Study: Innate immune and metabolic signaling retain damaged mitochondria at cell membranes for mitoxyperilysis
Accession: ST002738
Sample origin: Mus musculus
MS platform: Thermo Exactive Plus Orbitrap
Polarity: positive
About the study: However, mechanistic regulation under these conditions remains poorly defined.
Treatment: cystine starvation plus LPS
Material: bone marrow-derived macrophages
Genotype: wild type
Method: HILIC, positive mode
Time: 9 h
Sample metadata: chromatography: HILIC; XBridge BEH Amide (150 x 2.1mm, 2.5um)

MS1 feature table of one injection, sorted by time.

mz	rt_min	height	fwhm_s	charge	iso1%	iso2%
547.0833	16.60	9.6e5	9	-	-	-
263.0972	16.60	8.4e5	11	-	-	-
465.0798	16.60	8.0e5	9	-	-	-
427.1027	16.60	5.7e5	16	-	-	-
591.1081	16.60	5.2e5	9	-	-	-
280.9530	16.60	4.0e5	23	-	-	-
509.1057	16.60	3.9e5	9	-	-	-
831.4932	16.60	3.4e5	27	2	97	-
749.4901	16.60	3.4e5	23	-	-	-
852.9708	16.60	3.1e5	18	-	-	-
226.9872	16.60	2.8e5	23	-	-	-
313.0761	16.60	2.8e5	7	-	-	-
154.9899	16.60	2.3e5	9	-	-	-
745.9897	16.60	2.1e5	9	-	-	-
582.9935	16.64	1.8e6	179	-	-	-
654.9674	16.64	1.1e6	41	1	14	29
818.9735	16.64	8.3e5	48	-	-	-
315.0893	16.64	5.9e5	22	-	-	-
673.1111	16.64	5.3e5	7	-	-	-
233.0866	16.64	5.1e5	9	-	-	-
235.0783	16.64	4.5e5	9	-	-	-
241.1153	16.64	4.0e5	7	-	-	-
718.9759	16.64	3.9e5	11	-	-	-
291.0942	16.64	3.7e5	9	-	-	-
643.1004	16.64	3.6e5	9	-	-	-
372.1105	16.64	3.1e5	21	-	-	-
328.9528	16.64	2.6e5	16	-	-	-
408.9588	16.68	1.6e6	45	-	-	-
871.9925	16.68	6.0e5	59	2	80	-
877.0091	16.68	5.7e5	36	2	71	-
249.0814	16.68	4.0e5	9	-	-	-
585.4830	16.68	3.2e5	16	-	-	-
419.9912	16.68	3.0e5	59	-	-	-
413.0869	16.68	2.8e5	9	-	-	-
172.9795	16.72	1.1e6	199	-	-	-
331.0841	16.72	7.1e5	9	-	-	-
574.9618	16.72	4.1e5	39	-	-	-
800.9787	16.72	3.6e5	16	-	-	-
307.2233	16.72	3.2e5	16	-	-	-
790.4917	16.72	3.1e5	39	2	106	-
227.0997	16.72	2.9e5	9	-	-	-
162.9506	16.72	2.7e5	14	-	-	-
664.9961	16.75	1.6e6	99	-	-	-
829.0013	16.75	1.1e6	167	1	24	-
269.1147	16.75	7.3e5	25	-	-	-
677.9743	16.75	5.0e5	32	-	-	-
105.0204	16.75	4.6e5	7	-	-	-
501.9946	16.75	4.2e5	59	-	-	-
185.1809	16.75	2.9e5	68	-	-	-
748.0008	16.75	2.6e5	36	-	-	-
738.9669	16.75	2.6e5	23	-	-	-
667.4865	16.75	2.4e5	14	-	-	-
804.0203	16.75	2.4e5	39	-	-	-
433.2398	16.75	2.3e5	25	-	-	-
638.5116	16.79	1.2e6	93	2	43	-
526.9623	16.79	4.5e5	54	-	-	-
292.9585	16.79	2.8e5	36	-	-	-
90.6389	16.79	2.6e5	14	-	-	-
841.9791	16.79	2.3e5	23	-	-	-
720.5140	16.83	2.9e6	149	-	-	-
608.9901	16.83	2.7e5	21	-	-	-
245.9567	16.83	2.2e5	34	-	-	-
364.9514	16.83	2.1e5	27	-	-	-
235.9934	16.87	3.0e6	11	-	-	-
418.9877	16.87	2.5e6	186	-	-	-
646.0072	16.87	2.5e6	11	1	17	-
728.0097	16.87	1.7e6	11	-	-	-
810.0127	16.87	1.1e6	11	1	25	-
892.0146	16.87	8.5e5	11	-	-	-
789.9903	16.87	8.1e5	57	-	-	-
826.5145	16.87	7.1e5	9	-	-	-
785.5127	16.87	5.6e5	9	-	-	-
744.5122	16.87	4.4e5	11	-	-	-
104.9639	16.87	4.1e5	23	-	-	-
872.9939	16.87	2.9e5	30	-	-	-
155.9864	16.87	2.7e5	9	-	-	-
760.4773	16.87	2.1e5	34	-	-	-
885.5215	16.91	7.8e5	45	-	-	-
867.5154	16.91	3.7e5	11	-	-	-
583.9973	16.91	3.4e5	36	-	-	-
703.5100	16.91	3.3e5	11	-	-	-
393.2965	16.91	2.9e5	41	-	-	-
105.0209	16.91	2.8e5	16	-	-	-
186.9285	16.91	2.5e5	27	-	-	-
187.0633	16.91	2.1e5	16	-	-	-
803.5191	16.94	6.3e5	41	-	-	-
754.0048	16.94	4.2e5	48	-	-	-
721.5163	16.94	3.5e5	14	-	-	-
219.0712	16.94	3.2e5	7	-	-	-
253.9736	16.94	3.2e5	14	-	-	-
354.0078	16.94	2.7e5	32	-	-	-
672.0039	16.94	2.6e5	16	-	-	-
90.6390	16.94	2.6e5	9	-	-	-
567.9878	16.94	2.5e5	25	-	-	-
123.0026	16.94	2.3e5	11	-	-	-
749.9900	16.94	2.2e5	32	-	-	-
244.0785	16.98	2.4e6	9	-	-	-
803.0177	16.98	2.1e6	95	-	-	-
354.0761	16.98	1.6e6	11	1	24	-
436.0791	16.98	1.1e6	11	-	-	-
518.0824	16.98	1.0e6	11	-	-	-
296.9922	16.98	8.0e5	11	-	-	-
600.0851	16.98	5.3e5	11	-	-	-
762.5173	16.98	4.4e5	43	-	-	-
543.0021	16.98	3.5e5	11	-	-	-
513.1265	16.98	3.4e5	27	-	-	-
820.9694	16.98	3.2e5	41	-	-	-
585.4833	16.98	3.1e5	45	-	-	-
228.0215	16.98	2.5e5	11	-	-	-
227.1249	16.98	2.3e5	22	-	-	-
608.9656	16.98	2.2e5	27	-	-	-
286.0891	17.02	4.3e5	9	-	-	-
335.0935	17.02	3.2e5	9	-	-	-
847.9934	17.02	3.0e5	32	-	-	-
836.5084	17.02	2.9e5	36	-	-	-
626.0351	17.06	1.9e6	11	1	22	-
708.0374	17.06	1.6e6	11	1	19	-
380.0268	17.06	1.6e6	11	-	-	-
331.0843	17.06	5.8e5	9	-	-	-
734.5255	17.06	5.2e5	9	-	-	-
816.5286	17.06	4.8e5	13	-	-	-
857.5289	17.06	4.5e5	9	-	-	-
359.9588	17.06	3.4e5	25	-	-	-
84.1234	17.06	2.8e5	48	-	-	-
89.5065	17.06	2.3e5	31	-	-	-
693.5238	17.06	2.2e5	13	2	77	-
462.0301	17.10	2.7e6	11	1	12	-
790.0402	17.10	1.3e6	11	1	23	-
872.0428	17.10	9.8e5	11	-	-	-
606.9646	17.10	8.2e5	70	1	22	-
770.9683	17.10	7.2e5	38	-	-	-
688.9662	17.10	6.3e5	34	1	13	-
216.0214	17.10	6.2e5	11	-	-	-
176.0293	17.10	5.9e5	16	-	-	-
775.5263	17.10	5.7e5	9	-	-	-
287.0695	17.10	5.6e5	7	-	-	-
852.9709	17.10	3.9e5	38	-	-	-
451.0752	17.10	3.6e5	9	-	-	-
697.0828	17.10	3.4e5	9	-	-	-
523.9653	17.10	2.9e5	50	-	-	-
898.5309	17.10	2.8e5	9	-	-	-
680.5145	17.10	2.7e5	36	-	-	-
528.9582	17.10	2.4e5	25	-	-	-
524.9621	17.13	1.5e6	38	1	17	-
369.0720	17.13	1.4e6	11	-	-	-
278.9530	17.13	1.3e6	45	-	-	-
155.9740	17.13	1.3e6	29	-	-	-
98.5119	17.13	1.1e6	29	-	-	-
197.0005	17.13	7.9e5	32	-	-	-
533.0787	17.13	6.8e5	9	-	-	-
615.0799	17.13	6.3e5	9	-	-	-
113.9635	17.13	3.4e5	20	-	-	-
772.9693	17.13	3.0e5	52	-	-	-
444.9593	17.13	2.8e5	9	-	-	-
173.9846	17.13	2.7e5	16	-	-	-
154.9771	17.13	2.7e5	16	-	-	-
755.5356	17.17	3.0e6	13	2	48	-
739.1047	17.17	2.6e6	9	1	24	-
482.1424	17.17	2.3e6	9	-	-	-
158.0298	17.17	2.3e6	9	-	-	-
714.5349	17.17	2.3e6	13	1	19	-
285.1273	17.17	2.2e6	9	-	-	-
673.5330	17.17	1.9e6	11	2	42	-
728.1499	17.17	1.9e6	9	-	-	-
821.1073	17.17	1.8e6	9	-	-	-
879.0414	17.17	1.8e6	13	-	-	-
564.1450	17.17	1.7e6	9	-	-	-
137.0450	17.17	1.4e6	9	-	-	-
873.0624	17.17	1.3e6	9	-	-	-
177.0374	17.17	1.3e6	13	-	-	-
791.0598	17.17	1.1e6	9	-	-	-
155.0555	17.17	1.1e6	11	-	-	-
442.9588	17.17	9.7e5	41	-	-	-
709.0569	17.17	9.5e5	9	-	-	-
715.0369	17.17	9.0e5	13	2	48	-
432.0041	17.17	6.3e5	9	-	-	-
341.0428	17.17	6.1e5	11	-	-	-
269.1600	17.17	5.7e5	7	-	-	-
810.1527	17.17	5.7e5	9	-	-	-
177.0744	17.17	5.6e5	9	-	-	-
873.5643	17.17	5.0e5	9	-	-	-
110.0199	17.17	4.8e5	27	-	-	-
572.0388	17.17	4.6e5	20	-	-	-
503.0526	17.17	4.1e5	9	-	-	-
633.0344	17.17	3.8e5	9	-	-	-
199.0009	17.17	3.7e5	16	-	-	-
490.0360	17.17	3.7e5	9	-	-	-
596.0101	17.17	3.6e5	7	-	-	-
591.5319	17.17	3.6e5	11	-	-	-
146.9801	17.17	3.4e5	20	-	-	-
654.0412	17.17	3.2e5	7	-	-	-
104.9634	17.17	3.0e5	18	-	-	-
104.1068	17.17	3.0e5	16	-	-	-
111.0200	17.17	3.0e5	13	-	-	-
702.5097	17.17	2.9e5	11	-	-	-
268.9497	17.17	2.8e5	27	-	-	-
259.0403	17.17	2.6e5	9	-	-	-
744.5821	17.17	2.4e5	9	-	-	-
282.9487	17.17	2.3e5	22	-	-	-
267.9984	17.17	2.2e5	9	-	-	-
514.0076	17.17	2.1e5	9	-	-	-
646.1474	17.21	2.6e6	9	-	-	-
797.0391	17.21	1.4e6	13	2	50	-
294.1802	17.21	1.3e6	7	-	-	-
632.5323	17.21	1.1e6	13	-	-	-
337.1446	17.21	9.0e5	13	-	-	-
196.9504	17.21	3.4e5	20	-	-	-
154.9900	17.21	3.3e5	13	-	-	-
419.1481	17.21	3.0e5	9	-	-	-
157.9744	17.21	2.9e5	20	-	-	-
690.9664	17.21	2.5e5	27	-	-	-
112.0367	17.21	2.5e5	9	-	-	-
189.1342	17.24	6.9e5	9	-	-	-
316.1619	17.24	4.1e5	9	-	-	-
362.9559	17.24	3.9e5	63	-	-	-
263.0732	17.24	3.2e5	9	-	-	-
180.1591	17.24	2.7e5	16	-	-	-
129.0520	17.24	2.4e5	27	-	-	-
266.0966	17.28	2.1e6	11	-	-	-
162.1122	17.28	1.7e6	13	-	-	-
125.0207	17.28	1.1e6	9	-	-	-
430.1024	17.28	6.2e5	9	-	-	-
348.0994	17.28	4.9e5	11	-	-	-
268.9518	17.28	3.5e5	7	-	-	-
90.6390	17.28	2.8e5	36	-	-	-
104.9807	17.28	2.2e5	9	-	-	-
293.2440	17.28	2.2e5	36	-	-	-
836.0069	17.32	7.5e5	18	-	-	-
104.9639	17.32	4.2e5	20	-	-	-
417.9792	17.32	2.5e5	61	-	-	-
432.7683	17.32	2.4e5	18	-	-	-
556.0075	17.32	2.3e5	38	-	-	-
303.0529	17.36	9.7e5	9	-	-	-
221.0502	17.36	6.0e5	9	-	-	-
549.0622	17.36	4.6e5	7	-	-	-
631.0638	17.36	4.4e5	9	-	-	-
385.0557	17.36	3.9e5	9	-	-	-
399.0826	17.36	2.4e5	9	-	-	-
333.0633	17.39	1.4e6	7	-	-	-
162.0247	17.39	1.1e6	9	-	-	-
326.0300	17.39	8.9e5	11	-	-	-
497.0698	17.39	6.4e5	9	-	-	-
490.0362	17.39	4.3e5	9	-	-	-
791.0336	17.39	4.0e5	23	2	72	-
718.9757	17.39	3.8e5	11	-	-	-
365.0719	17.39	3.6e5	11	-	-	-
257.9878	17.39	3.3e5	14	-	-	-
361.9722	17.39	2.7e5	11	-	-	-
244.0274	17.39	2.2e5	20	-	-	-
738.0483	17.43	2.4e6	20	1	28	-
246.0317	17.43	2.1e6	23	-	-	-
820.0508	17.43	1.8e6	20	1	38	-
721.0152	17.43	1.3e6	50	-	-	-
872.5342	17.43	9.8e5	16	-	-	-
831.5340	17.43	9.1e5	20	2	57	-
193.1308	17.43	8.4e5	117	-	-	-
795.0069	17.43	5.5e5	27	1	26	-
279.9697	17.43	3.9e5	11	-	-	-
443.9755	17.43	2.6e5	11	-	-	-
469.0746	17.43	2.5e5	14	-	-	-
831.9938	17.43	2.3e5	16	-	-	-
633.0795	17.43	2.3e5	14	-	-	-
525.9785	17.43	2.1e5	18	-	-	-
205.0555	17.47	1.4e6	9	-	-	-
790.5317	17.47	9.0e5	25	1	32	-
749.5296	17.47	7.5e5	20	2	45	-
708.5291	17.47	7.5e5	18	-	-	-
387.0716	17.47	6.5e5	16	-	-	-
844.5197	17.47	6.0e5	72	-	-	-
166.0836	17.47	4.1e5	11	-	-	-
322.1862	17.47	4.1e5	14	-	-	-
183.0738	17.47	3.8e5	11	-	-	-
709.0313	17.47	2.8e5	20	-	-	-
84.1234	17.47	2.7e5	25	-	-	-
626.5272	17.47	2.5e5	25	-	-	-
245.0625	17.51	9.4e5	20	-	-	-
488.1338	17.51	8.6e5	11	-	-	-
173.0295	17.51	7.1e5	9	-	-	-
337.0349	17.51	6.2e5	9	-	-	-
775.5258	17.51	4.9e5	11	-	-	-
168.0992	17.51	4.6e5	16	-	-	-
667.5287	17.51	4.4e5	20	-	-	-
426.2168	17.51	4.4e5	16	-	-	-
735.0269	17.51	2.6e5	11	-	-	-
422.1046	17.51	2.5e5	7	-	-	-
123.0026	17.51	2.5e5	23	-	-	-
349.0469	17.51	2.4e5	9	-	-	-
366.1500	17.51	2.3e5	9	-	-	-
304.1006	17.51	2.2e5	11	-	-	-
185.1815	17.51	2.1e5	36	-	-	-
626.0349	17.54	2.9e6	14	1	20	-
380.0268	17.54	2.6e6	14	1	11	-
708.0373	17.54	2.1e6	14	-	-	-
216.0214	17.54	1.7e6	14	1	10	-
790.0400	17.54	1.6e6	14	-	-	-
872.0422	17.54	1.0e6	14	1	43	-
357.0608	17.54	8.2e5	11	-	-	-
104.1068	17.54	6.1e5	14	-	-	-
857.5287	17.54	6.1e5	14	-	-	-
734.5259	17.54	6.0e5	11	-	-	-
898.5308	17.54	5.7e5	9	1	33	-
816.5280	17.54	5.3e5	16	2	80	-
327.0504	17.54	5.2e5	7	-	-	-
693.5243	17.54	4.2e5	9	-	-	-
592.1190	17.54	2.9e5	16	-	-	-
305.0831	17.54	2.8e5	11	-	-	-
521.0675	17.54	2.6e5	9	-	-	-
185.0484	17.54	2.5e5	43	-	-	-
686.5158	17.58	8.0e5	14	2	43	-
313.0347	17.58	6.1e5	9	-	-	-
603.0697	17.58	3.8e5	11	-	-	-
545.0279	17.58	3.0e5	9	-	-	-
790.9911	17.58	2.7e5	29	-	-	-
858.0267	17.62	2.7e6	14	1	26	-
809.5206	17.62	1.7e6	16	2	51	-
850.5209	17.62	1.4e6	16	-	-	-
202.0059	17.62	1.4e6	14	-	-	-
768.5182	17.62	1.4e6	16	2	58	-
891.5228	17.62	1.3e6	14	-	-	-
727.5179	17.62	1.1e6	14	2	50	-
299.0190	17.62	6.5e5	11	-	-	-
343.0453	17.62	6.0e5	14	-	-	-
851.0226	17.62	5.2e5	14	-	-	-
892.0245	17.62	4.9e5	18	-	-	-
186.9285	17.62	2.5e5	45	-	-	-
312.0395	17.66	7.4e5	9	-	-	-
148.0342	17.66	4.8e5	11	-	-	-
207.0348	17.66	4.1e5	9	-	-	-
558.0476	17.66	3.4e5	9	-	-	-
640.0504	17.66	2.4e5	18	-	-	-
187.0631	17.66	2.4e5	18	-	-	-
645.5149	17.69	4.2e5	14	-	-	-
139.0976	17.69	2.4e5	9	-	-	-
690.9902	17.69	2.2e5	18	-	-	-
146.0186	17.73	1.7e6	159	-	-	-
319.0476	17.73	1.3e6	7	-	-	-
237.0451	17.73	1.0e6	7	-	-	-
483.0535	17.73	6.2e5	9	-	-	-
310.1838	17.73	4.2e5	14	-	-	-
332.1656	17.73	3.9e5	14	-	-	-
729.0606	17.73	3.1e5	7	-	-	-
414.1685	17.73	2.6e5	9	-	-	-
296.0082	17.77	1.5e6	9	-	-	-
214.0058	17.77	1.5e6	9	-	-	-
542.0177	17.77	1.1e6	9	-	-	-
192.0239	17.77	1.0e6	9	-	-	-
460.0142	17.77	8.3e5	9	-	-	-
268.8820	17.77	7.1e5	41	-	-	-
288.2021	17.77	7.0e5	16	-	-	-
378.0110	17.77	6.8e5	9	-	-	-
624.0191	17.77	6.3e5	9	-	-	-
706.0214	17.77	5.6e5	9	-	-	-
360.0739	17.77	5.2e5	16	-	-	-
278.0713	17.77	4.3e5	14	-	-	-
104.9638	17.77	4.1e5	34	-	-	-
788.0237	17.77	4.1e5	14	-	-	-
442.0774	17.77	4.0e5	14	-	-	-
524.0806	17.77	2.5e5	14	-	-	-
830.0046	17.77	2.4e5	18	-	-	-
606.0831	17.77	2.3e5	14	-	-	-
672.0038	17.77	2.2e5	36	-	-	-
688.0845	17.77	2.1e5	9	-	-	-
421.1308	17.81	3.4e5	11	-	-	-
815.5196	17.81	2.5e5	14	-	-	-
256.0898	17.81	2.1e5	11	-	-	-
221.0180	17.88	2.6e6	9	-	-	-
198.9739	17.88	2.4e6	11	-	-	-
296.0649	17.88	2.2e6	13	-	-	-
384.0757	17.88	2.1e6	11	-	-	-
772.1065	17.88	1.5e6	9	-	-	-
445.1214	17.88	1.5e6	11	-	-	-
423.1397	17.88	1.3e6	9	-	-	-
609.1271	17.88	8.8e5	9	-	-	-
766.5595	17.88	8.1e5	9	-	-	-
548.0825	17.88	8.1e5	11	-	-	-
701.1977	17.88	7.8e5	7	-	-	-
362.9789	17.88	7.6e5	9	-	-	-
466.0788	17.88	7.5e5	11	-	-	-
713.1106	17.88	6.7e5	9	-	-	-
807.5615	17.88	5.8e5	9	-	-	-
684.5569	17.88	5.7e5	9	2	48	-
795.1136	17.88	5.6e5	9	-	-	-
281.0882	17.88	5.5e5	11	-	-	-
280.9765	17.88	4.5e5	9	-	-	-
602.5558	17.88	3.8e5	9	-	-	-
849.0643	17.88	3.6e5	9	-	-	-
188.0349	17.88	3.0e5	25	-	-	-
68.6140	17.88	2.7e5	9	-	-	-
601.0543	17.92	1.2e6	16	-	-	-
467.1033	17.92	6.4e5	11	-	-	-
631.1082	17.92	5.5e5	11	-	-	-
527.1247	17.92	4.9e5	9	-	-	-
549.1073	17.92	4.8e5	13	-	-	-
467.1189	17.92	3.1e5	9	-	-	-
847.0605	17.92	2.9e5	11	-	-	-
191.0400	17.96	3.0e6	16	1	6	-
355.0453	17.96	1.9e6	16	-	-	-
519.0517	17.96	8.8e5	18	-	-	-
437.0482	17.96	8.6e5	16	-	-	-
273.0426	17.96	7.3e5	13	-	-	-
